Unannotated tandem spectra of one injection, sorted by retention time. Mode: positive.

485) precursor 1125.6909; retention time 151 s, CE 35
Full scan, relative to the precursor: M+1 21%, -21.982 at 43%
<10%: 995.779, 996.623, 1097.690, 1039.637, 1096.721, 1038.578
10-40%: 1107.693, 1106.631
>40%: 1067.620, 1066.590

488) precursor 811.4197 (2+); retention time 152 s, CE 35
<10%: 1165.576, 793.218, 680.932, 1065.493, 1221.607, 728.181, 801.695, 1222.517, 794.048, 994.448
10-40%: 1164.520, 666.100, 788.639, 737.499, 722.631, 787.848
>40%: 736.587, 680.094

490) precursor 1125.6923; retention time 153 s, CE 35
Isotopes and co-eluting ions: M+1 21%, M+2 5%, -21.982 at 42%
<10%: 996.591, 995.592, 1097.596, 1039.660
10-40%: 1107.625, 1106.613
>40%: 1067.618, 1066.617

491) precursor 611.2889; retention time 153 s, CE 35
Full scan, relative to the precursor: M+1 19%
<10%: 369.170, 366.216, 196.119, 436.192, 365.229, 236.187, 593.247, 368.233
10-40%: 450.192, 578.266, 399.379, 437.190, 195.108, 579.262
>40%: 449.186, 398.284, 397.351, 448.212

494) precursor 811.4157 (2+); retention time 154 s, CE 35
<10%: 723.127, 793.334, 680.871, 666.564, 665.873, 722.353, 1065.474, 1221.597, 1222.611, 788.981, 727.707, 1066.503
10-40%: 737.462, 788.121, 1164.523, 1165.573
>40%: 736.624, 680.085

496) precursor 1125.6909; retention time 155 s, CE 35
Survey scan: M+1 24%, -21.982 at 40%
<10%: 1065.968, 996.566, 995.662, 1039.592, 1097.739
10-40%: 1107.663, 1106.664
>40%: 1067.613, 1066.677

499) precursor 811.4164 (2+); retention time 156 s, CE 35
<10%: 793.597, 723.075, 681.070, 1065.527, 1221.542, 801.731, 722.382, 1222.556, 1066.539, 727.733, 994.436
10-40%: 788.181, 737.436, 1164.531, 666.079, 1165.558
>40%: 736.591, 680.128

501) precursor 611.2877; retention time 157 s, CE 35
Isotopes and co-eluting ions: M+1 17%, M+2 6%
<10%: 196.128, 369.187, 436.263, 438.249, 236.233, 365.337, 593.278
10-40%: 399.273, 448.252, 578.314, 579.250, 195.066, 437.243, 366.258
>40%: 449.220, 398.287, 450.321, 397.240

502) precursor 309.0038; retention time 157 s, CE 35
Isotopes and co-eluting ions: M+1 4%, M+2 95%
<10%: 210.168, 174.969, 176.104, 208.016, 180.081
10-40%: 265.932, 203.030, 202.011, 246.060, 209.070
>40%: 245.081, 280.948, 279.979, 266.946, 244.096

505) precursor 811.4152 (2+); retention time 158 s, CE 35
<10%: 666.586, 1222.548, 1065.461, 665.830, 802.091, 1066.447, 727.748, 789.059, 1221.560
10-40%: 737.475, 1165.623, 722.717, 788.257, 1164.584, 793.527, 680.876
>40%: 736.669, 680.135

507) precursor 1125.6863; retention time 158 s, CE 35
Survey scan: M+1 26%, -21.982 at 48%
<10%: 995.667, 996.637
10-40%: 1106.654, 1107.669
>40%: 1066.600, 1067.625

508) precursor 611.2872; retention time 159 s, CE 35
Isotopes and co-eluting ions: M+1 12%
<10%: 369.167, 196.179, 436.275, 370.227, 368.174
10-40%: 397.249, 579.368, 448.249, 195.082, 366.217, 437.182, 578.286, 367.194, 438.165
>40%: 449.217, 450.218, 398.298, 399.303

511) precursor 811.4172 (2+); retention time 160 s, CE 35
<10%: 681.087, 1166.553, 1222.610, 1164.529, 793.970, 737.890, 1066.461, 793.277
10-40%: 788.523, 1165.542, 666.248, 722.747
>40%: 736.886, 680.214

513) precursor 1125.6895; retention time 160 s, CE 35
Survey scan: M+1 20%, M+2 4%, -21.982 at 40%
<10%: 995.612, 996.714, 1096.650, 1097.817, 1039.704, 1038.908
10-40%: 1106.695, 1107.715
>40%: 1066.598, 1067.643

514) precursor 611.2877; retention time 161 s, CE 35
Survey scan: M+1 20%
<10%: 579.330, 369.279, 436.388, 196.121, 365.260, 236.230, 368.296, 593.307
10-40%: 578.297, 450.281, 399.317, 366.242, 195.088, 437.252
>40%: 449.262, 398.286, 397.253, 448.245

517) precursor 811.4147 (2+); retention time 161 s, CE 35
<10%: 1065.352, 1221.616, 1222.564, 1066.431, 801.693, 727.759, 794.072, 666.914
10-40%: 788.221, 1164.486, 1165.512, 666.079, 722.698, 681.055, 793.277
>40%: 736.993, 680.088, 736.306

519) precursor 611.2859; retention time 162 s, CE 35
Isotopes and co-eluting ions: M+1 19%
<10%: 369.192, 436.172, 579.299, 368.254, 196.150, 236.168, 365.264, 593.285
10-40%: 578.337, 450.236, 437.176, 399.305, 195.138, 366.268
>40%: 449.208, 398.290, 448.210, 397.300

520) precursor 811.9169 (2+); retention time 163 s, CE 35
<10%: 1164.626, 1222.582, 681.453, 802.211, 1066.546, 1223.624, 1065.550, 728.064
10-40%: 723.190, 666.559, 1165.597, 788.395, 789.162, 794.199, 1166.550
>40%: 736.757, 737.500, 680.492

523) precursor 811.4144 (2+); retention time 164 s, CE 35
<10%: 680.940, 723.066, 722.340, 1065.473, 788.979, 1221.569, 1066.513, 793.195, 727.862, 801.746, 994.436
10-40%: 788.189, 1164.492, 737.418, 1165.572, 666.140
>40%: 736.569, 680.067

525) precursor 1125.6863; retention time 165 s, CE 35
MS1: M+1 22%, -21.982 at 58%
<10%: 996.633, 1065.883, 995.648, 1039.655, 1097.725
10-40%: 1107.722, 1106.637
>40%: 1067.660, 1066.809

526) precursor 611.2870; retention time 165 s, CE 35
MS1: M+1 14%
<10%: 369.232, 196.093, 436.208, 365.332, 593.236, 236.150, 368.232
10-40%: 397.304, 448.251, 578.298, 450.325, 399.313, 195.101, 437.207, 579.277, 366.284
>40%: 449.225, 398.292

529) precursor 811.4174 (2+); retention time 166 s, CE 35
<10%: 793.228, 793.915, 1065.486, 1066.476, 727.977, 1222.644, 1221.633, 1166.467, 723.600
10-40%: 737.465, 1164.492, 788.186, 722.658, 1165.571, 680.946, 666.129
>40%: 736.640, 680.128

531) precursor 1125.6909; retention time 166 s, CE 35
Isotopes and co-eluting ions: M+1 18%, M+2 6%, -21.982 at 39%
<10%: 995.642, 996.677, 1038.654, 1039.738, 1096.570
10-40%: 1106.682, 1107.651, 1066.114
>40%: 1066.865, 1067.706

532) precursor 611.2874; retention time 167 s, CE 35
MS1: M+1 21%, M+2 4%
<10%: 369.225, 368.223, 196.121, 436.171, 365.244, 236.201, 593.354
10-40%: 448.242, 450.193, 578.250, 399.283, 437.216, 195.150, 366.230, 579.293
>40%: 449.234, 398.271, 397.259

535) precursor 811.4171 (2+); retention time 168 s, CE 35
<10%: 666.607, 665.790, 1065.524, 1222.528, 793.201, 1221.543, 793.972, 1066.558, 801.705
10-40%: 722.675, 1164.501, 788.554, 787.848, 1165.517, 680.968
>40%: 736.999, 680.079, 736.325

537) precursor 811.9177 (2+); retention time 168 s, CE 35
<10%: 793.703, 1164.573, 1222.592, 789.077, 1066.505, 802.205, 1166.542, 728.205, 667.102, 1065.480
10-40%: 737.563, 1165.547, 681.035, 788.374, 666.278, 722.900
>40%: 736.860, 680.262

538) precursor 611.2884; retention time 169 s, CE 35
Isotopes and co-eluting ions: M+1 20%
<10%: 369.184, 236.212, 436.199, 579.359, 365.325, 196.105, 368.234, 593.189
10-40%: 578.244, 450.276, 399.350, 437.214, 195.078, 366.293
>40%: 449.225, 398.270, 397.276, 448.238

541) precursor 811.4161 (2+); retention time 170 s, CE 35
<10%: 801.874, 788.995, 1066.452, 1065.515, 1222.603, 1166.576, 995.512, 666.946
10-40%: 737.555, 679.749, 788.217, 1165.562, 1164.570, 666.058, 793.473, 722.715
>40%: 736.617, 680.518

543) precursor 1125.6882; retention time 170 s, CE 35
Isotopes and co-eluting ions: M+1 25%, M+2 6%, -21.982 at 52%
<10%: 995.723, 996.782, 1039.668, 1096.596, 1038.608
10-40%: 1106.635, 1107.622, 1065.928
>40%: 1066.677, 1067.632

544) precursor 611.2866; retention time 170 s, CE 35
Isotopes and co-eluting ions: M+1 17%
<10%: 369.216, 436.140, 196.243, 365.295, 368.159, 593.334, 236.268
10-40%: 397.290, 450.308, 399.341, 578.170, 437.170, 195.196, 579.305, 366.269
>40%: 449.191, 398.285, 448.201

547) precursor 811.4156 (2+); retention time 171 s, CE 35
<10%: 1165.575, 793.728, 1065.494, 1221.562, 681.009, 727.684, 1222.596, 1066.527, 801.662, 994.439
10-40%: 788.128, 1164.550, 722.701, 666.132
>40%: 736.705, 680.133

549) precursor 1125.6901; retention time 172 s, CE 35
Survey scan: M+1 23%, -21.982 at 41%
<10%: 995.638, 996.597, 1097.735, 1039.723, 1096.643
10-40%: 1107.652, 1106.601
>40%: 1067.606, 1066.578

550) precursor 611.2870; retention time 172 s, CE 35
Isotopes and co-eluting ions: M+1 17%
<10%: 369.206, 436.237, 236.226, 579.274, 196.083, 365.252, 368.223, 593.297
10-40%: 578.263, 450.199, 399.288, 195.081, 437.217, 366.205
>40%: 449.230, 398.263, 448.209, 397.234

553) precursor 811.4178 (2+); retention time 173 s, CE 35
<10%: 1164.529, 666.128, 680.860, 793.635, 1166.668, 789.140, 1066.376, 801.799, 723.716, 1065.458, 666.833, 794.373
10-40%: 737.548, 788.242, 1165.587, 722.782
>40%: 736.725, 680.231

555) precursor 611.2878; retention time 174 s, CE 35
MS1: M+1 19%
<10%: 436.391, 196.159, 368.273, 365.259, 236.241, 367.259
10-40%: 450.256, 399.262, 578.317, 579.322, 195.055, 437.266, 366.231, 369.248
>40%: 449.220, 398.234, 397.253, 448.238

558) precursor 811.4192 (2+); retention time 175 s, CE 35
<10%: 787.805, 1065.511, 793.937, 1221.564, 793.135, 802.120, 1066.434, 1222.557, 1166.515
10-40%: 680.486, 679.842, 737.431, 1164.491, 788.571, 722.668, 1165.548, 666.036
>40%: 736.585

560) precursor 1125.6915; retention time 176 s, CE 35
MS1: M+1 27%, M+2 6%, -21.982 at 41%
<10%: 995.737, 996.672, 1039.758, 1097.683
10-40%: 1107.711, 1106.664
>40%: 1067.630, 1066.557

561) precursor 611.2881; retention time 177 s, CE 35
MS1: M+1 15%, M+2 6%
<10%: 369.201, 196.216, 436.272, 236.252, 365.253, 368.274, 593.316
10-40%: 397.305, 450.207, 399.298, 578.311, 579.346, 437.156, 195.149, 366.263
>40%: 449.217, 398.305, 448.233

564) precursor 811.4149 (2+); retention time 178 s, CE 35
<10%: 787.836, 1165.542, 1065.514, 680.981, 1221.557, 793.163, 727.669, 801.691, 794.032, 1222.601, 1066.510
10-40%: 1164.514, 737.442, 666.127, 722.653, 788.577
>40%: 736.573, 680.097

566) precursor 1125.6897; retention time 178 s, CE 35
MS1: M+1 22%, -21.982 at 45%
<10%: 995.720, 996.647, 1096.626, 1038.690
10-40%: 1106.637, 1107.659
>40%: 1066.611, 1067.635

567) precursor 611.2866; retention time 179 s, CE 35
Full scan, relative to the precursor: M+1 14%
<10%: 369.174, 579.252, 436.202, 236.166, 196.240, 368.198, 365.289, 593.275
10-40%: 397.322, 578.227, 450.168, 399.248, 437.181, 195.116, 366.253
>40%: 449.214, 398.302, 448.191

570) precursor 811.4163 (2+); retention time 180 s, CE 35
<10%: 794.076, 1222.573, 666.550, 1166.607, 787.803, 1065.583, 1066.588, 665.714, 801.854, 793.101
10-40%: 737.475, 788.547, 679.832, 1165.545, 722.738, 1164.538
>40%: 736.712, 680.663

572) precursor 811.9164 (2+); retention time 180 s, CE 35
<10%: 802.283, 1164.588, 1222.590, 1066.479, 723.517, 667.083, 1166.514, 728.559
10-40%: 1165.553, 681.036, 788.226, 666.240, 793.646, 789.055, 722.817
>40%: 736.786, 680.249, 737.527

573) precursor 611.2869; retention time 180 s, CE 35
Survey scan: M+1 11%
<10%: 436.237, 369.234, 579.306, 196.176, 365.283, 368.212, 236.224, 593.242
10-40%: 578.256, 450.291, 399.359, 195.086, 366.226, 437.206
>40%: 449.279, 398.272, 448.251, 397.244

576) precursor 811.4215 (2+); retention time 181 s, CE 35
<10%: 679.804, 1066.523, 793.704, 1222.559, 681.437, 802.049, 1065.562, 727.661, 789.125, 1166.523
10-40%: 737.441, 788.332, 1165.588, 666.585, 722.974, 1164.535
>40%: 736.733, 680.504

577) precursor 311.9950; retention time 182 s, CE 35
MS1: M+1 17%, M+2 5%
<10%: 211.179, 177.068, 210.213, 245.199, 209.181, 249.123, 242.039, 179.090
10-40%: 248.036, 203.958, 247.084, 283.161, 205.983
>40%: 284.044, 246.089, 270.114

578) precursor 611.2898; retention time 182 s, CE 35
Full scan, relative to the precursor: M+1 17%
<10%: 436.256, 368.142, 236.225, 365.225, 593.338
10-40%: 448.235, 397.244, 399.229, 578.269, 579.329, 195.113, 437.260, 366.253, 369.177, 196.075
>40%: 449.263, 398.252, 450.299

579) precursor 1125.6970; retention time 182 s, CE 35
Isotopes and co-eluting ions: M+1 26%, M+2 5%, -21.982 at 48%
<10%: 995.614, 996.648, 1096.675, 1038.762, 1097.593, 1039.710
10-40%: 1106.647, 1107.663, 1065.980
>40%: 1066.638, 1067.625

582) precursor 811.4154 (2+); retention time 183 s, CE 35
<10%: 1165.574, 680.939, 787.824, 1065.520, 793.110, 1221.544, 794.130, 1222.550, 802.082, 1066.499, 994.462
10-40%: 1164.544, 737.502, 722.629, 666.073, 788.520
>40%: 736.601, 680.085

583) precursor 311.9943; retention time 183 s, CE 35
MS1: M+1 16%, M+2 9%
<10%: 205.913, 210.100, 176.991, 211.118, 209.173, 245.264, 249.163, 178.976
10-40%: 270.147, 248.078, 203.981, 283.200, 247.100
>40%: 284.008, 246.096

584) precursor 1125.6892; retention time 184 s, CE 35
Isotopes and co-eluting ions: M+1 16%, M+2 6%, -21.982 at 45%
<10%: 995.643, 996.719, 1097.673, 1096.689, 1039.628
10-40%: 1107.674, 1106.663
>40%: 1066.614, 1067.650

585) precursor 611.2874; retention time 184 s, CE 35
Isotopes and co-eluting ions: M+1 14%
<10%: 579.300, 369.244, 436.237, 196.142, 368.264, 365.172, 367.301, 438.199
10-40%: 397.259, 448.176, 578.266, 450.194, 399.345, 195.219, 366.204, 437.207
>40%: 449.198, 398.292

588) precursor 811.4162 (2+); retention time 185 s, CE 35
<10%: 666.539, 665.892, 1222.583, 728.124, 1166.571, 1066.421, 794.119, 1065.416, 802.088
10-40%: 737.523, 1165.557, 722.877, 788.243, 1164.559, 788.905, 681.048
>40%: 736.725, 680.249

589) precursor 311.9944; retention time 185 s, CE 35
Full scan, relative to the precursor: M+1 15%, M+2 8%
<10%: 205.999, 211.146, 177.038, 210.088, 242.060, 249.047
10-40%: 248.053, 204.091, 247.096, 283.102
>40%: 284.012, 245.978, 269.922

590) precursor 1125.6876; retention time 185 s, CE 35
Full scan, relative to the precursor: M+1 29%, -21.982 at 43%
<10%: 996.602, 995.583, 1097.734, 1039.725, 1096.798
10-40%: 1107.681, 1106.656, 1066.033
>40%: 1067.658, 1066.824

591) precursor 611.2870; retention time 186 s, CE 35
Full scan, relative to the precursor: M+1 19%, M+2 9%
<10%: 369.206, 579.272, 436.244, 368.208, 365.288, 236.164, 196.215, 593.199
10-40%: 578.241, 450.211, 399.266, 437.164, 195.126, 366.217
>40%: 449.236, 398.284, 448.255, 397.302

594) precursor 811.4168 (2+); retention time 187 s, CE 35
<10%: 793.348, 787.832, 1221.596, 801.933, 1066.570, 1065.487, 1222.633, 727.665, 994.355
10-40%: 680.500, 679.840, 1164.509, 737.495, 666.154, 788.623, 722.658, 1165.504
>40%: 736.646

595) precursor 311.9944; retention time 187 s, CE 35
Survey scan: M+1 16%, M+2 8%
<10%: 283.019, 206.060, 211.139, 210.151, 176.944, 209.041, 249.167, 227.020, 242.003
10-40%: 248.086, 204.101, 247.148
>40%: 284.089, 246.035, 269.899

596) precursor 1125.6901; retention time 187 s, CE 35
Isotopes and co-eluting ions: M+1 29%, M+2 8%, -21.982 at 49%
<10%: 1065.911, 996.596, 995.611, 1097.704, 1039.658
10-40%: 1107.645, 1106.662
>40%: 1067.646, 1066.715

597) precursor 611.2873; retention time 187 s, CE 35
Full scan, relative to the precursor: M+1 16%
<10%: 369.303, 196.178, 365.186, 368.202, 436.252, 236.174, 237.200
10-40%: 397.220, 448.213, 450.207, 399.298, 578.236, 195.097, 437.140, 579.371, 366.212
>40%: 449.274, 398.196

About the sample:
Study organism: Brassica oleracea var. capitata
Mass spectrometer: LTQ-FT (Thermo Fisher Scientific)
This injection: tissue: leaf; cultivar: Satsukiou; organism: Brassica oleracea var. capitata
Project: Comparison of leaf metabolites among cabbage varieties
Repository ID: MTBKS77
